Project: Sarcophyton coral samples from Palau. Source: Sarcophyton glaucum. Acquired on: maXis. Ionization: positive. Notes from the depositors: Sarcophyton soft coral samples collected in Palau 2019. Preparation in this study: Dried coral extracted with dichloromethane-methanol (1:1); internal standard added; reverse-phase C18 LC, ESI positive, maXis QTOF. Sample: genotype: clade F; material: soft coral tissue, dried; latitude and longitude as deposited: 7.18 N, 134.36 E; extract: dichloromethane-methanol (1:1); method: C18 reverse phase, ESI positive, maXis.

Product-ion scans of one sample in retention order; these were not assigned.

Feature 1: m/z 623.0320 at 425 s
393.9637 18
413.9712 11
415.9672 12
455.9839 16
475.9898 17
477.9865 32
540.0043 84
541.0086 11
558.0161 28
623.0322 100

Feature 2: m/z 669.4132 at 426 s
337.1677 4
339.1849 21
340.1895 5
353.2008 34
354.2054 8
355.1808 9
367.1847 5
651.4009 4
667.3996 3
669.4125 100

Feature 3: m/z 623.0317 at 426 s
393.9650 18
413.9723 11
415.9664 10
455.9832 16
475.9902 18
477.9857 30
540.0043 81
541.0052 9
558.0144 27
623.0319 100

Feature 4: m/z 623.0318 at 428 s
393.9639 17
413.9715 10
415.9666 10
455.9826 15
475.9898 17
477.9859 28
540.0042 81
541.0062 10
558.0148 23
623.0319 100

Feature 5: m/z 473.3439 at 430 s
69.0026 56
71.0553 19
85.0731 48
97.0014 100
98.0038 9
103.0127 40
145.0267 40
157.0291 14
412.2747 16
471.3321 12

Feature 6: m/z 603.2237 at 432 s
498.2025 60
499.2095 70
500.2144 34
501.2230 15
527.2054 82
528.2090 33
529.2146 17
543.2012 14
544.2077 15
603.2234 100

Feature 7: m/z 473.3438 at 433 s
85.0726 15
97.0019 30
109.0754 21
147.0962 16
165.0750 13
343.1848 100
344.1906 28
361.1965 52
412.2785 14
471.3281 20

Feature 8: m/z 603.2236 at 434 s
498.2030 64
499.2080 79
500.2144 43
501.2220 23
527.2067 75
528.2107 33
529.2200 26
543.2012 13
544.2063 13
603.2229 100

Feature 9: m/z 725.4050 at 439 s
321.1737 13
322.1759 4
367.1805 100
368.1842 23
369.1878 4
381.1967 80
382.2005 20
383.2026 4
665.3850 4
725.4042 42

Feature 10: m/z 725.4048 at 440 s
321.1727 12
367.1809 100
368.1844 25
369.1880 4
381.1971 71
382.2006 19
397.1923 4
665.3831 9
666.3888 4
725.4051 68

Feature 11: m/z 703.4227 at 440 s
179.0885 44
371.1763 12
607.3754 13
625.3900 23
626.3926 14
643.4017 11
700.3947 100
701.4045 42
701.4243 44
703.4276 35

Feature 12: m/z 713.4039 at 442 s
184.0561 13
321.1731 10
355.1803 30
381.1962 45
382.2007 12
399.2093 11
653.3829 31
654.3870 15
711.3887 28
713.4036 100

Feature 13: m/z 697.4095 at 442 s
339.1844 10
353.2013 5
367.1817 17
368.1838 4
381.1957 6
637.3870 28
638.3886 12
639.3997 6
657.4155 7
697.4088 100

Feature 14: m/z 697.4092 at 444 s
339.1848 11
341.1996 4
367.1806 8
381.1977 6
593.3949 5
637.3869 35
638.3903 14
639.3976 7
695.3937 5
697.4091 100

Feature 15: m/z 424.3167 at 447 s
136.0511 7
150.0679 5
178.1022 3
206.1354 2
220.1517 3
290.2348 1
360.3161 15
361.3198 4
409.2925 3
424.3165 100

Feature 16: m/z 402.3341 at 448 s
108.0223 11
338.3331 100
339.3367 22
340.3401 3

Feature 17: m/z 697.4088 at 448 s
353.2008 62
354.2049 15
355.2071 2
367.1808 79
368.1844 19
369.1864 2
697.4090 100

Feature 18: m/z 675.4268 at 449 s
151.0909 24
179.0885 100
203.1269 21
299.1901 18
385.2307 20
407.2164 22
625.3888 61
626.3920 27
643.3994 45
644.4028 20

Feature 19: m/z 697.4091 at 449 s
353.2009 65
354.2043 15
355.2076 2
367.1808 84
368.1842 21
369.1870 2
697.4088 100

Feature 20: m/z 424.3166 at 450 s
136.0509 8
150.0684 7
178.1009 3
206.1368 2
220.1517 3
360.3154 15
361.3183 3
409.2939 3
422.3006 5
424.3166 100

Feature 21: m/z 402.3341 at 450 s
108.0224 11
338.3329 100
339.3371 19

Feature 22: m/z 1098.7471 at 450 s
353.2016 11
367.1823 8
422.3002 11
424.3167 100
425.3203 26
426.3176 7
697.4089 92
698.4127 43
699.4187 16
727.4237 4

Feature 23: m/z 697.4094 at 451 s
339.1858 10
353.2010 56
354.2050 15
367.1807 77
368.1841 18
381.1981 5
637.3868 6
639.4016 10
695.3917 7
697.4092 100

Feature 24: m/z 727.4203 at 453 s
337.1686 8
351.1837 4
353.2008 15
354.2066 5
397.1931 90
398.1961 22
399.2029 6
724.5802 6
725.4052 8
727.4205 100

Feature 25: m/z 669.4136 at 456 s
339.1843 37
340.1881 10
353.2010 100
354.2054 24
355.1808 7
355.2115 6
367.1795 2
651.4007 2
667.3989 6
669.4139 83

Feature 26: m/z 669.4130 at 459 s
339.1845 36
340.1903 14
341.1983 3
353.2009 83
354.2050 23
355.1844 3
355.2070 4
356.1878 14
667.3988 6
669.4138 100

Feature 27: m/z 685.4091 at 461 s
339.1852 6
353.2012 73
354.2055 21
355.1806 64
356.1849 16
397.1917 5
399.2087 13
655.3969 6
683.3945 34
685.4106 100

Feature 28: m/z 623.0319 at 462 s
393.9641 14
413.9704 10
415.9665 9
455.9837 12
475.9898 14
477.9856 27
540.0042 70
541.0060 9
558.0154 22
623.0318 100

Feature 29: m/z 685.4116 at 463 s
339.1860 7
353.2002 31
354.2055 13
355.1806 37
356.1843 9
397.1937 17
398.1953 6
399.2065 11
683.4172 25
685.4100 100

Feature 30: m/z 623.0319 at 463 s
393.9641 19
413.9716 11
415.9678 11
455.9824 17
475.9897 18
477.9849 32
540.0041 86
541.0073 10
558.0151 27
623.0318 100
